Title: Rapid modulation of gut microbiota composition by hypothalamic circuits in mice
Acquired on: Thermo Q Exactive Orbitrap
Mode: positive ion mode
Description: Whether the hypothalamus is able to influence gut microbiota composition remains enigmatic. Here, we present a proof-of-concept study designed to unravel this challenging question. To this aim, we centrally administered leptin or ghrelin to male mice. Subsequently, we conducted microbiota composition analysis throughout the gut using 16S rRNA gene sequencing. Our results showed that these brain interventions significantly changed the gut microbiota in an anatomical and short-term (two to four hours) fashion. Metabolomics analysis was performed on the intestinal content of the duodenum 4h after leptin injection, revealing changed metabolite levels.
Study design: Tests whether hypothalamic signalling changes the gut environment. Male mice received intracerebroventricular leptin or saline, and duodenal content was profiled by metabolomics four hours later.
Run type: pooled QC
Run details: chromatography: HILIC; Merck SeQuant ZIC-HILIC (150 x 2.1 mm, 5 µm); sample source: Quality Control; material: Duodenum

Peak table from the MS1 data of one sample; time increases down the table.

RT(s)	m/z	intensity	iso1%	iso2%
148	287.160	9.2e4	-	-
148	182.081	7.2e4	-	-
148	383.229	6.0e4	-	-
148	182.985	4.6e4	-	-
148	156.072	3.2e4	-	-
151	84.081	1.4e6	-	-
151	123.085	8.7e5	-	-
151	256.129	8.2e5	-	-
151	161.092	3.0e5	-	-
151	185.092	2.7e5	-	-
151	434.238	2.5e5	-	-
151	540.338	2.0e5	30	-
151	232.129	1.8e5	-	-
151	223.169	1.6e5	-	-
151	573.356	7.6e4	-	-
151	385.208	7.5e4	-	-
151	276.144	7.2e4	-	-
151	564.358	6.2e4	-	-
151	235.169	4.2e4	-	-
151	145.108	3.4e4	-	-
154	529.294	1.0e6	31	-
154	484.313	5.9e5	23	-
154	147.076	5.5e5	-	-
154	150.058	5.3e5	-	-
154	524.344	3.5e5	-	-
154	202.107	3.5e5	-	-
154	146.027	2.8e5	-	-
154	129.066	2.6e5	-	-
154	790.557	2.3e5	43	-
154	431.249	2.1e5	16	-
154	387.223	1.1e5	-	-
154	327.165	1.1e5	-	-
154	770.568	9.6e4	-	-
154	100.112	8.5e4	-	-
154	174.149	8.0e4	-	-
154	443.250	5.7e4	-	-
154	548.325	5.5e4	-	-
154	461.260	5.1e4	-	-
154	216.123	4.7e4	-	-
154	83.073	4.0e4	-	-
